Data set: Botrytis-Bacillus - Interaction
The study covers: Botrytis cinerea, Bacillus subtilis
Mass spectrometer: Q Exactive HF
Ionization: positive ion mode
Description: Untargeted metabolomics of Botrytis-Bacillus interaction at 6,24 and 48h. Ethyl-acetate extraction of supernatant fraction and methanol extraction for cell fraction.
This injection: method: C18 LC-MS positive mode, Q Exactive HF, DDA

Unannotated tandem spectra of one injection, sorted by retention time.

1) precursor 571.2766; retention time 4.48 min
mz | RelativeIntensity
86.096 | 13
182.081 | 10
255.076 | 8
263.082 | 8
279.077 | 8
291.076 | 24
299.103 | 26
309.087 | 100
315.169 | 9
326.113 | 9
327.098 | 57
339.189 | 6
361.174 | 19
380.160 | 28
394.176 | 50
412.186 | 81
428.250 | 11
474.258 | 23

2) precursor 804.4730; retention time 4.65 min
mz | RelativeIntensity
70.066 | 3
71.965 | 2
138.053 | 3
145.048 | 3
218.125 | 3
218.775 | 8
218.801 | 15
252.120 | 6
303.331 | 6
331.668 | 3
365.205 | 26
462.258 | 100
489.164 | 3
527.163 | 3
539.468 | 3
795.209 | 3

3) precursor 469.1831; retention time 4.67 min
mz | RelativeIntensity
86.097 | 10
134.923 | 4
192.126 | 5
222.016 | 23
319.113 | 6
469.183 | 100

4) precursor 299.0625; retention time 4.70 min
mz | RelativeIntensity
91.058 | 68
181.013 | 100
285.028 | 77

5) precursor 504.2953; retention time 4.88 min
mz | RelativeIntensity
57.071 | 12
74.097 | 100
133.065 | 15

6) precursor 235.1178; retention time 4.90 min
mz | RelativeIntensity
137.008 | 3
151.024 | 13
153.003 | 12
155.019 | 48
156.998 | 13
169.035 | 86
171.014 | 100
172.993 | 10
179.055 | 9
181.035 | 5
183.050 | 30
185.030 | 6
197.066 | 86
199.045 | 50
207.086 | 7
211.082 | 5
225.097 | 82
227.076 | 30

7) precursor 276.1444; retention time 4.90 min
mz | RelativeIntensity
151.024 | 5
153.003 | 5
155.019 | 26
156.998 | 5
169.035 | 44
171.014 | 51
179.055 | 6
183.050 | 22
185.029 | 5
197.066 | 65
199.045 | 44
207.087 | 8
211.081 | 6
219.019 | 8
225.097 | 100
227.076 | 38
235.118 | 5
253.128 | 95

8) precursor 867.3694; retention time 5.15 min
mz | RelativeIntensity
108.977 | 3
144.164 | 3
437.193 | 33
439.197 | 4
453.095 | 4
453.167 | 100
798.044 | 3

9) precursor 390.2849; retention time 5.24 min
mz | RelativeIntensity
57.071 | 10
74.097 | 100
95.996 | 7
123.943 | 6
124.873 | 6
178.936 | 6
190.895 | 7
209.115 | 7
218.128 | 34
218.156 | 33
303.320 | 10

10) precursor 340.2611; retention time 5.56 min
mz | RelativeIntensity
57.071 | 9
62.029 | 4
74.097 | 100
75.101 | 3
87.982 | 3
98.984 | 36
220.993 | 17
314.095 | 5

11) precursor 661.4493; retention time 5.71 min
mz | RelativeIntensity
50.902 | 4
67.030 | 4
76.943 | 4
135.930 | 4
217.797 | 8
217.822 | 42
303.341 | 6
307.153 | 4
352.006 | 4
355.747 | 4
569.200 | 5
619.399 | 12
661.449 | 100

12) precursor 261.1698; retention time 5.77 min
mz | RelativeIntensity
151.024 | 27
153.003 | 17
155.019 | 22
167.055 | 17
169.035 | 84
171.014 | 64
179.055 | 16
183.050 | 18
195.087 | 30
197.066 | 100
199.045 | 49
209.102 | 24
223.118 | 49
225.097 | 92
227.076 | 27
237.133 | 22
251.149 | 64
253.128 | 38

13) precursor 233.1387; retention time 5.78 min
mz | RelativeIntensity
149.045 | 6
151.024 | 15
155.019 | 10
163.061 | 3
167.055 | 29
169.035 | 100
171.014 | 31
177.076 | 4
179.056 | 6
181.071 | 7
183.050 | 3
195.087 | 38
197.066 | 62
199.045 | 8
205.107 | 3
209.103 | 6
223.118 | 46
225.097 | 25

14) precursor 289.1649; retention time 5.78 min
mz | RelativeIntensity
51.994 | 5
57.071 | 5
95.085 | 5
124.088 | 5
158.099 | 4
166.097 | 6
171.014 | 9
183.050 | 7
199.046 | 13
213.062 | 5
225.096 | 6
227.076 | 13
253.128 | 7
289.165 | 100

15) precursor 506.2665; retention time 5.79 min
mz | RelativeIntensity
57.071 | 10
74.097 | 100
119.086 | 14
218.262 | 4

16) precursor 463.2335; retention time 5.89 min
mz | RelativeIntensity
189.221 | 5
224.274 | 13
381.289 | 7
421.186 | 21
463.232 | 100

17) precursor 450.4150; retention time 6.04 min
mz | RelativeIntensity
57.071 | 9
57.955 | 2
74.097 | 100
152.898 | 3
303.338 | 5

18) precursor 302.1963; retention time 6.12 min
mz | RelativeIntensity
155.019 | 8
156.998 | 8
169.035 | 33
171.014 | 32
183.051 | 11
195.086 | 18
197.066 | 64
199.045 | 35
207.087 | 9
209.102 | 19
218.119 | 56
223.117 | 35
225.097 | 68
227.075 | 21
237.134 | 24
251.149 | 66
253.129 | 34
279.180 | 100

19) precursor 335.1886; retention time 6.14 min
mz | RelativeIntensity
197.012 | 22
211.027 | 40
213.006 | 34
214.986 | 24
225.043 | 53
227.022 | 74
229.001 | 100
239.058 | 55
241.038 | 42
247.012 | 24
253.074 | 21
255.053 | 62
257.032 | 60
267.090 | 75
281.105 | 25
283.085 | 73
309.136 | 26
335.188 | 51

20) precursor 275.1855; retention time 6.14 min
mz | RelativeIntensity
153.040 | 15
167.055 | 29
169.035 | 27
181.071 | 28
183.050 | 18
185.030 | 22
195.087 | 63
197.066 | 42
209.102 | 32
211.081 | 15
213.060 | 16
223.118 | 92
225.097 | 29
237.133 | 28
239.113 | 17
251.149 | 100
265.165 | 65
267.143 | 15

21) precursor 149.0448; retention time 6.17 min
mz | RelativeIntensity
73.047 | 54
91.058 | 100
93.036 | 37
121.028 | 95
149.044 | 38

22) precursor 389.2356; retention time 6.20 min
mz | RelativeIntensity
214.986 | 58
225.043 | 53
227.022 | 67
229.001 | 78
239.058 | 40
241.037 | 58
243.017 | 50
253.074 | 79
255.053 | 58
257.033 | 74
269.069 | 83
281.105 | 65
285.064 | 100
295.121 | 49
297.100 | 77
311.116 | 44
313.095 | 80
323.153 | 46

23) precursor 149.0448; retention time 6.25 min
mz | RelativeIntensity
73.047 | 33
79.055 | 53
81.070 | 64
91.058 | 38
93.070 | 84
107.086 | 50
121.029 | 100

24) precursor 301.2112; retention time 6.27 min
mz | RelativeIntensity
127.115 | 5
224.270 | 10
257.039 | 6
283.107 | 11
301.211 | 100

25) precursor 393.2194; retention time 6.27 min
mz | RelativeIntensity
69.070 | 3
72.938 | 3
81.071 | 3
95.086 | 4
109.102 | 8
144.995 | 3
165.036 | 5
179.052 | 3
243.066 | 3
305.117 | 3
307.135 | 25
309.151 | 34
311.167 | 11
325.145 | 9
327.161 | 26
329.177 | 100
347.188 | 47
352.193 | 8

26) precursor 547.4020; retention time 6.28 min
mz | RelativeIntensity
57.071 | 10
74.097 | 100
250.063 | 4
306.125 | 10
362.188 | 20
418.250 | 8
474.312 | 3

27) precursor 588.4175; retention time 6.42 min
mz | RelativeIntensity
51.081 | 4
57.071 | 13
74.097 | 100
168.917 | 4
217.898 | 8
217.923 | 43
225.826 | 5
303.313 | 5
403.202 | 9
520.070 | 4

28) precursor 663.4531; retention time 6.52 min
mz | RelativeIntensity
55.028 | 3
57.071 | 26
251.046 | 4
327.078 | 42
383.140 | 55
439.203 | 72
495.265 | 100
551.328 | 40
607.389 | 8

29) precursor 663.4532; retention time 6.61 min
mz | RelativeIntensity
55.028 | 3
57.071 | 29
217.751 | 6
303.309 | 3
303.347 | 3
327.078 | 41
383.085 | 2
383.141 | 55
439.203 | 69
495.266 | 100
551.329 | 32
581.730 | 2
607.388 | 7

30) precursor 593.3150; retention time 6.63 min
mz | RelativeIntensity
58.908 | 2
65.922 | 5
105.076 | 2
303.343 | 4
317.157 | 3
357.069 | 3
551.266 | 19
573.112 | 3
575.316 | 3
593.315 | 100
